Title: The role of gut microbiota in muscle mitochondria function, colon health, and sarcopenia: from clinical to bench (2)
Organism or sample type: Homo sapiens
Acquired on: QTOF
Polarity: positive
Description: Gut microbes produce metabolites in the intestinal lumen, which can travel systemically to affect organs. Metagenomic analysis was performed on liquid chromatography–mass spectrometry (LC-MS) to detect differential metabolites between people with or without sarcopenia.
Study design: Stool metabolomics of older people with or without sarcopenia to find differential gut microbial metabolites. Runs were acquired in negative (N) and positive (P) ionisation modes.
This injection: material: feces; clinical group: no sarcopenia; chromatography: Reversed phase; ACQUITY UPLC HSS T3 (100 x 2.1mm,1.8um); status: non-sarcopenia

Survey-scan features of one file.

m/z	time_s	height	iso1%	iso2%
295.188	216	4.2e2	-	-
305.149	216	4.0e2	-	-
163.112	216	2.6e2	-	-
213.112	216	2.6e2	-	-
322.201	216	1.2e3	35	-
239.126	216	1.1e3	-	-
282.170	216	5.1e2	-	-
125.025	216	3.4e2	-	-
149.096	216	2.8e2	-	-
214.108	217	1.0e3	-	-
95.049	217	5.7e2	-	-
196.097	217	4.9e2	-	-
267.158	217	3.8e2	-	-
155.070	217	3.7e2	-	-
191.022	217	3.3e2	-	-
453.343	217	1.2e3	-	-
475.324	217	8.4e2	-	-
332.217	217	6.3e2	-	-
269.137	217	5.9e2	-	-
354.199	217	3.7e2	-	-
131.950	217	3.3e2	-	-
81.033	218	4.0e2	-	-
211.096	218	3.1e2	-	-
137.060	218	2.6e2	-	-
585.287	218	1.6e3	26	-
87.044	218	7.3e2	-	-
241.105	218	6.1e2	-	-
578.336	218	4.5e2	-	-
335.159	219	4.1e2	-	-
169.086	219	2.8e2	-	-
215.128	219	2.8e2	-	-
600.369	219	1.4e3	31	-
622.352	219	8.9e2	-	-
125.096	220	5.6e2	-	-
385.161	220	4.0e2	-	-
228.124	220	2.7e2	-	-
164.070	220	5.1e2	-	-
293.185	220	3.9e2	-	-
188.128	221	1.6e3	-	-
323.159	221	1.5e3	-	-
156.102	221	1.4e3	-	-
345.141	221	1.3e3	-	-
138.092	221	9.5e2	-	-
182.081	221	8.5e2	-	-
412.143	221	4.3e2	-	-
370.171	221	3.7e2	-	-
351.153	221	3.2e2	-	-
361.110	221	3.1e2	-	-
211.133	222	8.6e2	-	-
109.065	222	5.1e2	-	-
74.932	222	2.8e2	-	-
281.136	222	9.6e2	-	-
213.112	222	3.2e2	-	-
265.105	223	8.8e2	-	-
179.107	223	7.4e2	-	-
186.113	223	7.4e2	-	-
205.122	223	4.2e2	-	-
267.158	223	4.1e2	-	-
155.070	223	3.5e2	-	-
225.148	223	6.3e2	-	-
193.122	223	3.9e2	-	-
323.147	223	3.3e2	-	-
169.122	223	3.2e2	-	-
125.060	223	3.1e2	-	-
211.095	223	2.7e2	-	-
181.123	224	1.1e3	-	-
369.165	224	9.2e2	-	-
451.251	224	6.6e2	-	-
233.128	224	5.0e2	-	-
629.313	224	1.2e3	-	-
174.113	224	9.9e2	-	-
428.217	224	4.7e2	-	-
133.102	224	2.9e2	-	-
337.174	225	1.4e3	33	-
125.025	225	2.9e2	-	-
353.169	226	6.7e2	-	-
454.755	226	3.4e2	-	-
228.126	226	2.7e2	-	-
197.117	227	7.4e2	-	-
99.044	227	6.7e2	-	-
351.191	227	4.5e2	-	-
109.101	227	4.5e2	-	-
163.133	227	3.8e2	-	-
100.076	227	2.8e2	-	-
226.144	227	5.4e2	-	-
713.333	227	4.8e2	-	-
194.116	227	4.7e2	-	-
265.142	227	4.4e2	-	-
111.044	227	4.0e2	-	-
355.173	227	2.7e2	-	-
191.107	228	2.9e2	-	-
249.110	228	8.4e2	-	-
227.127	229	1.1e3	-	-
367.734	229	6.8e2	66	-
199.133	229	4.4e2	-	-
930.543	229	3.0e2	-	-
230.079	230	1.1e3	-	-
474.291	230	7.9e2	-	-
476.768	230	7.8e2	43	-
673.338	230	6.9e2	-	-
290.196	230	4.8e2	-	-
340.179	230	4.6e2	-	-
172.133	230	4.5e2	-	-
151.112	230	4.2e2	-	-
338.967	230	3.9e2	-	-
221.117	231	8.8e2	-	-
81.070	231	7.3e2	-	-
495.276	231	6.7e2	-	-
183.138	231	4.6e2	-	-
71.050	231	4.1e2	-	-
107.086	231	4.0e2	-	-
409.179	232	1.4e3	-	-
237.110	232	8.4e2	-	-
297.131	232	4.3e2	-	-
385.219	232	3.6e2	-	-
137.097	232	3.4e2	-	-
125.026	232	3.0e2	-	-
243.121	232	2.5e2	-	-
741.385	232	1.6e3	38	-
155.107	232	7.2e2	-	-
323.184	232	5.5e2	-	-
390.227	232	5.2e2	-	-
379.712	232	5.0e2	-	-
509.269	232	4.7e2	-	-
377.233	232	4.4e2	-	-
141.091	232	4.2e2	-	-
311.145	232	4.1e2	-	-
211.096	232	3.5e2	-	-
255.121	232	3.2e2	-	-
85.065	232	4.5e2	-	-
321.169	232	3.9e2	-	-
350.232	232	3.8e2	-	-
359.158	232	3.6e2	-	-
309.131	232	3.5e2	-	-
307.107	233	1.2e3	-	-
107.021	233	6.2e2	-	-
86.507	233	5.9e2	-	-
181.105	233	5.8e2	-	-
974.570	233	5.7e2	-	-
263.126	233	5.0e2	-	-
566.426	233	4.7e2	-	-
501.258	233	4.1e2	-	-
979.524	233	3.5e2	-	-
588.407	233	3.4e2	-	-
347.076	233	4.8e2	-	-
77.039	233	3.4e2	-	-
107.049	233	3.2e2	-	-
498.782	234	1.1e3	47	-
496.304	234	1.0e3	45	-
183.101	234	9.3e2	-	-
339.179	234	5.4e2	-	-
273.063	234	5.2e2	-	-
329.147	234	1.6e3	-	-
309.178	234	4.3e2	-	-
180.978	235	1.6e3	-	-
223.132	235	9.3e2	-	-
359.714	235	7.6e2	-	-
357.236	235	7.4e2	-	-
362.191	235	3.6e2	-	-
228.124	235	3.3e2	-	-
111.044	235	3.2e2	-	-
141.040	235	3.2e2	-	-
172.976	235	2.9e2	-	-
353.157	235	2.5e2	-	-
339.189	236	9.1e2	-	-
357.146	236	4.6e2	-	-
269.137	236	4.3e2	-	-
272.222	236	3.9e2	-	-
199.094	236	2.6e2	-	-
399.246	237	8.5e2	-	-
785.411	237	7.9e2	41	-
523.271	237	7.3e2	54	-
401.723	237	6.0e2	-	-
1018.596	237	5.3e2	-	-
127.075	237	5.2e2	-	-
347.157	237	4.6e2	-	-
1023.550	237	2.9e2	-	-
325.174	237	9.1e2	-	-
509.804	237	4.7e2	-	-
311.144	237	4.1e2	-	-
113.097	237	3.0e2	-	-
153.092	237	2.6e2	-	-
534.347	238	1.6e3	-	-
528.781	238	4.9e2	-	-
309.131	238	3.0e2	-	-
95.086	238	5.5e2	-	-
337.165	238	4.6e2	-	-
341.193	238	3.5e2	-	-
380.244	238	2.9e2	-	-
295.152	239	7.7e2	-	-
745.417	239	1.2e3	42	-
379.249	239	1.0e3	-	-
381.727	239	9.2e2	-	-
319.162	239	5.1e2	-	-
260.089	240	1.0e3	-	-
550.795	240	5.1e2	-	-
531.817	240	4.3e2	-	-
220.169	240	4.1e2	-	-
553.273	240	3.8e2	-	-
524.213	240	3.2e2	-	-
